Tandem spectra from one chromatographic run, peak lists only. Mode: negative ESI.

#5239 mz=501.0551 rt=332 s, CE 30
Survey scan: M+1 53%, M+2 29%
{"mz_values": [472.0193,439.0204,116.9286,465.0380,501.0580,231.0169,455.0139,357.1345],
 "intensity_values": [100,87,68,60,52,45,34,31]}

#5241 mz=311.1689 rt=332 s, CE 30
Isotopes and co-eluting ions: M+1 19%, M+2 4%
{"mz_values": [311.1690,183.0136],
 "intensity_values": [100,1]}

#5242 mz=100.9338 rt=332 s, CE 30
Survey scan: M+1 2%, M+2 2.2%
{"mz_values": [100.9338,73.0297,59.0140,57.0347],
 "intensity_values": [100,2,1,1]}

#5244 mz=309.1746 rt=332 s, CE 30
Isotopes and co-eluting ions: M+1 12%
{"mz_values": [309.1746,96.9602],
 "intensity_values": [100,6]}

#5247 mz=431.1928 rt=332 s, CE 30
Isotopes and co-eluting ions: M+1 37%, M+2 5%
{"mz_values": [431.1930,178.9108,162.9169,413.1832,311.1692,177.9043,116.9293,243.8515,163.0695,353.1042,163.8039,170.8611,96.9871],
 "intensity_values": [100,30,15,13,10,9,8,7,6,6,6,6,5]}

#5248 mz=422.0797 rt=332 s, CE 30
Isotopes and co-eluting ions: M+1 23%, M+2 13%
{"mz_values": [61.9884,177.2992,247.1008,145.5525,144.7197],
 "intensity_values": [100,22,21,20,17]}

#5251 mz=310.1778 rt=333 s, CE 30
{"mz_values": [310.1780,96.9603,146.8375,147.0359],
 "intensity_values": [100,19,1,1]}

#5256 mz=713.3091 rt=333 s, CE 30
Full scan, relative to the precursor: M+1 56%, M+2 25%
{"mz_values": [311.1691,309.1745,310.1776,312.1725],
 "intensity_values": [100,40,14,6]}

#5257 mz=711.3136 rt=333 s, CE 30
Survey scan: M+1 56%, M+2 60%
{"mz_values": [309.1745],
 "intensity_values": [100]}

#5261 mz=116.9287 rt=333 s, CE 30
{"mz_values": [116.9288,99.9259,73.0297],
 "intensity_values": [100,2,1]}

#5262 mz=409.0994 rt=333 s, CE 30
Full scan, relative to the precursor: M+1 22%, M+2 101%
{"mz_values": [180.8907,116.9288,100.9337,391.2354,181.8897,117.9295,187.9318,329.1397,356.1032,276.8792,149.8932],
 "intensity_values": [100,70,70,24,8,6,6,6,6,6,5]}

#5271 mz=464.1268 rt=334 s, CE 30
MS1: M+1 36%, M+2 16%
{"mz_values": [61.9884,419.0538],
 "intensity_values": [100,5]}

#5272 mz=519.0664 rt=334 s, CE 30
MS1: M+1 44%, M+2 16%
{"mz_values": [349.0107,348.0160,68.1021,149.0201],
 "intensity_values": [100,54,47,46]}

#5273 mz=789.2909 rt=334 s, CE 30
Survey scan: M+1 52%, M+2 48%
{"mz_values": [309.1743],
 "intensity_values": [100]}

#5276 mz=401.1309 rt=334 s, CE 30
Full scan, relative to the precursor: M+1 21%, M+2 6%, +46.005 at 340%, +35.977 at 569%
{"mz_values": [269.0341,270.0345,251.0235],
 "intensity_values": [100,7,5]}

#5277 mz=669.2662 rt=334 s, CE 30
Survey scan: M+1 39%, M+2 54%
{"mz_values": [309.1732,485.8815,219.3808,311.3568,92.1639,118.5444,151.6466,162.7095],
 "intensity_values": [100,17,13,13,12,12,12,11]}

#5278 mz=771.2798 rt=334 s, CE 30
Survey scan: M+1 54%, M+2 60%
{"mz_values": [309.1746,279.2357,168.0436,310.1792,603.6499,673.2249,216.0395,603.7858,214.9037],
 "intensity_values": [100,9,6,6,5,5,4,4,4]}

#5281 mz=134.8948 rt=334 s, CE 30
{"mz_values": [134.8949,134.8674,134.0474,134.9222,134.9393],
 "intensity_values": [100,6,1,1,1]}

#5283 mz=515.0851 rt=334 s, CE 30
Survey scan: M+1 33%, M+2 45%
{"mz_values": [347.0113,461.0977,348.0123,346.9584],
 "intensity_values": [100,23,8,6]}

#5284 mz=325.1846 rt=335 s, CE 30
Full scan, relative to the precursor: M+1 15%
{"mz_values": [325.1849,60.0480],
 "intensity_values": [100,3]}

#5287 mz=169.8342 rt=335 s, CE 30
{"mz_values": [134.8655,169.8345,125.0243,132.8685],
 "intensity_values": [100,42,30,27]}

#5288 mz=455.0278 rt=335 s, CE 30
{"mz_values": [409.2447,391.2346,402.6229,139.6218,51.0145,102.1839,53.1598],
 "intensity_values": [100,89,12,11,10,10,10]}

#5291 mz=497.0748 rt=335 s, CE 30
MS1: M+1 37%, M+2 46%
{"mz_values": [461.0988,462.1003,100.9338,94.9811,347.0103,116.9292,329.0011,274.8822],
 "intensity_values": [100,12,8,7,6,5,5,4]}

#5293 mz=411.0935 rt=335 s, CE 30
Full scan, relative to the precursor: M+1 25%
{"mz_values": [411.0926,347.1326,392.2355,99.9262,65.0811,116.9294,113.0620],
 "intensity_values": [100,89,22,16,15,14,14]}

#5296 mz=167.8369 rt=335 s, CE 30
{"mz_values": [132.8681,167.8369],
 "intensity_values": [100,28]}

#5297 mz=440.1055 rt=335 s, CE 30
{"mz_values": [269.0327,56.0056,297.6460,101.9136,191.6888],
 "intensity_values": [100,60,57,57,52]}

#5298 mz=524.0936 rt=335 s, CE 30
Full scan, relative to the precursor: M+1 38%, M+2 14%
{"mz_values": [61.9884,391.2361,347.9178,58.5997],
 "intensity_values": [100,46,14,12]}

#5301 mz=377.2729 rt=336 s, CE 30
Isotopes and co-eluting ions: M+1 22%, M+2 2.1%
{"mz_values": [116.9282,309.1746,327.0748,341.1132,256.9086],
 "intensity_values": [100,62,20,20,18]}

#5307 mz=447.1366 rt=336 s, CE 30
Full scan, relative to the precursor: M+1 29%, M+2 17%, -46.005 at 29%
{"mz_values": [269.0342,270.0355],
 "intensity_values": [100,7]}

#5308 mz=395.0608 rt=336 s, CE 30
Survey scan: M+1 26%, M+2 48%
{"mz_values": [309.1755,67.8929,269.0362,58.0853,117.9342],
 "intensity_values": [100,88,84,83,81]}

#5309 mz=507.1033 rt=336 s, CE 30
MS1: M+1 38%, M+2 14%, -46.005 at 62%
{"mz_values": [461.0979,462.0993,187.0903,62.9360,192.8991],
 "intensity_values": [100,15,7,7,7]}

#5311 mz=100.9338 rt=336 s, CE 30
{"mz_values": [100.9338,73.0296,59.0139],
 "intensity_values": [100,2,1]}

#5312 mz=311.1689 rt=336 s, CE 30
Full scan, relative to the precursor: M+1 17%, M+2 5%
{"mz_values": [311.1693,293.2132],
 "intensity_values": [100,2]}

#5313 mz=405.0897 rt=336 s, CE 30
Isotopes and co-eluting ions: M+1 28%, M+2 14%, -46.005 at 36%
{"mz_values": [269.0339,226.9871,176.3044,112.6822,104.4646],
 "intensity_values": [100,91,20,20,17]}

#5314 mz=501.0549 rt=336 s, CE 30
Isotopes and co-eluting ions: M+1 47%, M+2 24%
{"mz_values": [472.0202,439.0202,231.0160,116.9294,465.0382,501.0547,455.0130,79.9695,236.0679],
 "intensity_values": [100,86,79,66,33,31,28,27,27]}

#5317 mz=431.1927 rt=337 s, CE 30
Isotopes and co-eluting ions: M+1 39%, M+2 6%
{"mz_values": [431.1931,178.9109,177.9043,413.1837,162.9160,425.8596,310.3816],
 "intensity_values": [100,25,11,10,10,5,4]}

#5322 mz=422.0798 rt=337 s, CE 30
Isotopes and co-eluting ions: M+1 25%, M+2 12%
{"mz_values": [61.9884,307.2564,182.1340,262.7347,123.0157],
 "intensity_values": [100,21,18,17,16]}

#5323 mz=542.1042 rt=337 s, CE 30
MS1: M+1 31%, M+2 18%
{"mz_values": [61.9885,390.9684,149.0344,330.8586],
 "intensity_values": [100,15,10,9]}

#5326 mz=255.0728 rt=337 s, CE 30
{"mz_values": [219.8470,156.0780,116.9282,98.0251],
 "intensity_values": [100,73,61,60]}

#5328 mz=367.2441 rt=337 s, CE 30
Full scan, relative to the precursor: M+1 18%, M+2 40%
{"mz_values": [55.9826,53.0973,339.2221,90.5765,63.5917,84.5940,103.2168,55.9211,94.1770,106.4942],
 "intensity_values": [100,91,87,81,81,79,78,77,73,65]}

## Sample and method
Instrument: Thermo Orbitrap Exploris 120
Study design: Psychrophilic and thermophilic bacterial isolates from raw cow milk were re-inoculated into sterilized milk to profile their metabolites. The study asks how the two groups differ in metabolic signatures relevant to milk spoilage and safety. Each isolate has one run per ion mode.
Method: negative ion mode
Material: sterilized milk culture
Strain: isolate D73
Treatment: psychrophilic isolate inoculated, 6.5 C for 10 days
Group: psychrophile
Study: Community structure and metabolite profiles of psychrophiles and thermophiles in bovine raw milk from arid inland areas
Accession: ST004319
